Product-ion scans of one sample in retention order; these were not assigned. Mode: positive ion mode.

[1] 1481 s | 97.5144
(56.9426 46)
(56.9651 53)
(66.9397 3)
(70.9419 6)
(72.9372 15)
(77.0010 41)
(86.0064 100)
(88.9526 3)
(90.9479 4)
(95.0120 6)

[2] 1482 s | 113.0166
(71.9294 17)
(71.9403 8)
(71.9518 4)
(72.9371 2)
(80.9952 7)
(89.9508 3)
(90.0008 100)
(90.9480 4)
(99.0060 37)

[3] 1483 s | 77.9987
(55.9348 12)
(72.9372 100)
(75.4962 23)
(77.9991 4)

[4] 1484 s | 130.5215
(68.9934 5)
(77.9988 43)
(87.0041 100)
(89.9399 3)
(96.0094 3)
(107.9503 3)
(113.9637 22)

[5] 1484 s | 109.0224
(67.9957 3)
(77.0010 25)
(86.0064 100)
(88.9524 2)
(95.0117 5)

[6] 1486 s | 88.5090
(53.9394 3)
(61.0287 100)
(70.9419 15)
(77.0011 22)
(86.0064 64)

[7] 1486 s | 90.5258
(55.9575 2)
(56.9651 100)
(57.9351 13)
(70.0128 10)
(74.9381 3)
(78.9991 9)
(79.0181 15)
(88.0043 74)

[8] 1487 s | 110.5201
(68.9934 3)
(72.9371 5)
(77.9988 43)
(78.9988 12)
(87.0041 100)
(88.0043 98)
(90.9477 3)
(96.0094 4)
(97.0096 25)
(108.9582 3)

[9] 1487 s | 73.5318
(50.5162 33)
(51.0167 6)
(55.0546 27)
(55.1876 6)
(59.0422 7)
(59.5214 100)
(60.4340 6)
(62.6593 6)
(66.9919 5)
(68.5266 33)
(71.0293 52)

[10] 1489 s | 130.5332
(68.9934 5)
(71.9294 3)
(77.9988 64)
(87.0041 100)
(89.9398 3)
(90.9476 2)
(107.9504 6)
(113.9637 22)
(125.9609 7)

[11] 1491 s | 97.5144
(55.9348 3)
(56.9426 46)
(56.9651 46)
(70.9420 5)
(72.9372 17)
(74.9977 2)
(77.0012 39)
(86.0064 100)
(88.9525 4)
(90.9476 3)
(95.0122 4)

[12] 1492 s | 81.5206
(56.9651 100)
(70.0126 2)
(79.0181 2)

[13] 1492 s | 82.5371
(62.0240 25)
(71.0292 100)
(80.0345 18)

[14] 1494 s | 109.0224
(67.9957 2)
(77.0011 26)
(86.0064 100)
(95.0117 6)

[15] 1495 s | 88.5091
(61.0287 100)
(67.9961 2)
(70.0653 3)
(70.9418 10)
(74.9978 4)
(77.0011 19)
(86.0064 62)

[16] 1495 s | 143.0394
(56.9426 7)
(56.9652 2)
(57.9430 2)
(60.9868 4)
(61.0076 2)
(70.0127 12)
(72.9373 4)
(78.9970 6)
(79.0179 33)
(88.0233 9)
(97.0076 10)
(101.0714 3)
(101.9499 38)
(102.0129 17)
(113.9641 8)
(114.9668 12)
(118.9679 3)
(119.9606 10)
(119.9755 2)
(120.0236 100)
(128.9706 2)
(137.9718 3)

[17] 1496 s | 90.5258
(56.9651 100)
(57.9352 16)
(70.0127 5)
(78.9991 10)
(79.0180 18)
(84.9455 2)
(88.0043 82)

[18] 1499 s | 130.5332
(68.9934 4)
(71.9294 4)
(72.9371 3)
(77.9988 43)
(87.0041 100)
(89.9399 10)
(96.0093 3)
(107.9504 8)
(113.9637 21)
(125.9611 3)

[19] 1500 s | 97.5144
(56.9426 20)
(56.9651 31)
(67.9959 3)
(70.9420 4)
(72.9372 13)
(74.9978 3)
(77.0011 27)
(86.0064 100)
(88.9525 7)
(90.9477 16)
(95.0118 7)

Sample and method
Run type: pooled QC
Project: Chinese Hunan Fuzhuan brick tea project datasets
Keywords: dark tea, solid fermentation, Fuzhuan brick tea
